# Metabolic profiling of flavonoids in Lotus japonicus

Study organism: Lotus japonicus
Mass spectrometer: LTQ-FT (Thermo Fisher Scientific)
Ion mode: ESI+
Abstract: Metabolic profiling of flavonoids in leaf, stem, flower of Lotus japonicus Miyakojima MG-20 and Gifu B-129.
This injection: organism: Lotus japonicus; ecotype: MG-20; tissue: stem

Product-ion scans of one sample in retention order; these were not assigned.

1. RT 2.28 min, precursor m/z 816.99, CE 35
peak 440.00 / 100
peak 437.95 / 44
peak 441.96 / 44
peak 439.20 / 17
peak 441.02 / 17
peak 533.85 / 17
peak 345.98 / 16
peak 343.94 / 12
peak 457.57 / 8
peak 536.08 / 7
peak 619.11 / 7
peak 242.15 / 7
peak 532.01 / 6
peak 348.04 / 6
peak 443.85 / 4
peak 455.50 / 4
peak 443.05 / 4
peak 244.25 / 4
peak 458.41 / 3
peak 456.82 / 3
peak 720.74 / 3
peak 459.34 / 3
peak 459.96 / 3

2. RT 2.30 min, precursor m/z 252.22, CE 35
peak 207.07 / 100
peak 208.12 / 8

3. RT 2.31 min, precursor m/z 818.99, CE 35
peak 439.99 / 100
peak 441.96 / 93
peak 441.20 / 27
peak 437.95 / 19
peak 346.07 / 19
peak 534.00 / 17
peak 347.94 / 15
peak 439.37 / 14
peak 443.96 / 13
peak 536.07 / 13
peak 457.47 / 12
peak 442.87 / 12
peak 343.87 / 10
peak 242.09 / 9
peak 619.04 / 7
peak 459.66 / 7
peak 621.22 / 7
peak 458.73 / 6
peak 722.88 / 5
peak 244.08 / 5
peak 537.04 / 3
peak 345.02 / 3

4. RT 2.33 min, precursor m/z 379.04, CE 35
peak 309.96 / 100
peak 311.95 / 27
peak 310.98 / 15

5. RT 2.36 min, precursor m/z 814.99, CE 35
peak 439.98 / 100
peak 437.97 / 92
peak 345.92 / 19
peak 343.94 / 17
peak 441.99 / 16
peak 531.89 / 14
peak 439.05 / 13
peak 534.02 / 13
peak 440.95 / 12
peak 457.44 / 11
peak 242.06 / 10
peak 455.43 / 9
peak 617.03 / 6
peak 619.15 / 5
peak 244.10 / 4
peak 738.60 / 4
peak 456.28 / 4
peak 532.95 / 3

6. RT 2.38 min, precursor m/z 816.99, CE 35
peak 439.95 / 100
peak 437.93 / 39
peak 442.00 / 39
peak 441.12 / 18
peak 345.97 / 17
peak 439.18 / 13
peak 533.97 / 12
peak 343.93 / 10
peak 619.03 / 7
peak 457.65 / 7
peak 242.07 / 7
peak 535.96 / 5
peak 348.04 / 5
peak 347.21 / 5
peak 244.07 / 5
peak 531.96 / 5
peak 455.56 / 4
peak 459.48 / 4
peak 456.84 / 4

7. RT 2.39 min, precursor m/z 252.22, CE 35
peak 207.08 / 100
peak 208.14 / 12
peak 175.06 / 4

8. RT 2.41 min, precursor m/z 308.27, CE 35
peak 244.14 / 100
peak 282.17 / 77
peak 280.04 / 74
peak 265.93 / 65
peak 246.04 / 57
peak 235.19 / 46
peak 290.01 / 42
peak 268.07 / 39
peak 201.97 / 37
peak 245.14 / 35
peak 261.08 / 30
peak 204.11 / 23
peak 266.90 / 22
peak 209.04 / 16
peak 281.38 / 15
peak 289.21 / 14
peak 175.04 / 11
peak 291.09 / 11
peak 177.01 / 11
peak 207.95 / 11
peak 247.04 / 10
peak 224.96 / 8
peak 263.04 / 7
peak 249.16 / 7
peak 203.45 / 7
peak 210.14 / 6
peak 262.07 / 5
peak 218.21 / 5

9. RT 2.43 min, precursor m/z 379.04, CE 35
peak 309.97 / 100
peak 312.02 / 29
peak 310.96 / 12

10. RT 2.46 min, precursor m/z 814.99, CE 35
peak 440.07 / 100
peak 437.94 / 98
peak 441.98 / 22
peak 344.01 / 19
peak 345.97 / 18
peak 438.93 / 14
peak 531.96 / 14
peak 441.11 / 12
peak 455.41 / 12
peak 533.88 / 11
peak 242.08 / 9
peak 456.95 / 7
peak 618.82 / 7
peak 457.68 / 6
peak 342.12 / 5
peak 532.91 / 4
peak 617.10 / 3
peak 348.05 / 3
peak 534.92 / 3

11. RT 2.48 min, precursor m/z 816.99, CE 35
peak 439.95 / 100
peak 437.94 / 45
peak 441.99 / 43
peak 345.99 / 21
peak 440.97 / 19
peak 533.99 / 15
peak 439.13 / 13
peak 344.00 / 11
peak 457.62 / 10
peak 348.02 / 8
peak 536.03 / 8
peak 242.01 / 7
peak 619.02 / 6
peak 531.92 / 6
peak 443.03 / 5
peak 244.16 / 5
peak 443.97 / 5
peak 621.11 / 4
peak 459.65 / 3
peak 533.29 / 3
peak 455.72 / 3

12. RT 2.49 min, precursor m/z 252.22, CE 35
peak 207.09 / 100
peak 208.09 / 10
